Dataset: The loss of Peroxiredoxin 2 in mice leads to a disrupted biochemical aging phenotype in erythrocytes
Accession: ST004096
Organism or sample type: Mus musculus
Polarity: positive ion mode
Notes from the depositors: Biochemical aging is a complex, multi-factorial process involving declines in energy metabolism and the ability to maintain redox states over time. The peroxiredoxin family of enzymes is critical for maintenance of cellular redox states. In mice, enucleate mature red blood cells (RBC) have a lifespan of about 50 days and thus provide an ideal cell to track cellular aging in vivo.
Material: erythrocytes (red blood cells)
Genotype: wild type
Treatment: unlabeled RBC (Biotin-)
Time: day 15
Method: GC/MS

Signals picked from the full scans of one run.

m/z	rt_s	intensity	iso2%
293.2	372	4.2e5	-
253.0	372	4.0e5	-
116.1	372	3.9e5	-
196.1	372	3.8e5	-
65.1	372	3.7e5	-
223.1	372	3.7e5	-
222.1	372	3.7e5	-
89.0	372	3.7e5	-
281.0	372	3.5e5	-
78.1	372	3.4e5	-
298.1	372	1.1e7	-
188.9	372	1.3e6	-
206.2	372	1.3e6	-
294.6	372	1.1e6	-
281.8	372	8.4e5	-
146.0	372	6.0e5	-
132.0	372	5.9e5	-
145.1	372	5.0e5	-
118.1	372	4.5e5	-
58.1	372	4.2e5	-
120.1	372	3.7e5	-
55.1	372	3.4e5	-
127.1	373	7.3e5	-
70.1	373	5.2e5	-
69.0	373	4.6e5	-
170.2	374	5.0e5	-
73.1	385	2.2e6	-
142.2	386	2.1e6	4
141.3	386	3.8e5	-
112.1	388	2.5e6	1
224.2	388	1.1e6	-
56.1	388	9.2e5	-
98.1	388	7.8e5	-
69.0	388	4.5e5	-
68.1	388	4.0e5	-
174.2	390	6.1e5	16
282.2	392	1.9e6	3
267.2	392	8.1e5	7
213.2	392	7.1e5	9
125.1	392	6.9e5	-
73.0	393	3.2e6	10
147.1	393	8.8e5	-
97.1	393	6.7e5	-
77.0	393	6.0e5	-
69.1	393	5.4e5	-
72.2	393	5.3e5	-
56.1	393	4.7e5	-
98.1	393	3.7e5	-
98.2	400	5.1e5	-
295.1	405	4.7e5	-
206.1	405	3.9e5	-
72.0	405	3.6e5	-
73.0	405	3.9e6	-
207.1	405	2.5e6	12
295.2	406	4.1e5	-
73.0	415	4.0e6	14
204.2	415	3.9e6	11
218.1	415	2.4e6	10
147.1	415	1.3e6	10
100.1	415	4.4e5	-
188.2	415	4.2e5	-
203.2	415	3.6e5	-
241.1	415	2.5e6	9
256.2	415	5.9e5	-
216.2	422	4.5e5	-
72.1	422	4.1e5	-
96.1	426	3.8e5	-
112.1	426	1.0e6	-
73.0	427	1.4e6	-
218.2	427	6.5e5	-
219.2	427	4.6e5	-
117.1	427	4.3e5	10
86.2	427	3.8e5	-
73.0	435	9.3e5	-
282.2	435	4.1e5	8
126.1	445	1.3e6	2
151.1	469	4.2e5	6
147.1	469	1.3e6	11
91.1	470	3.9e6	-
92.1	470	3.7e6	1
190.2	470	1.2e6	6
57.1	470	5.2e5	-
73.0	470	2.6e6	-
281.1	470	1.2e6	18
73.0	473	1.9e6	18
147.1	473	1.2e6	10
196.1	485	8.0e6	5
73.1	485	3.1e6	13
195.0	485	6.4e5	-
72.2	485	4.3e5	-
270.2	485	3.4e5	-
147.1	485	8.5e5	-
77.0	485	5.1e5	-
231.5	487	6.4e5	-
218.2	487	7.7e5	9
100.1	487	6.6e5	6
73.0	488	3.6e6	-
232.2	488	3.4e6	7
202.2	488	3.8e5	-
75.0	489	5.3e5	-
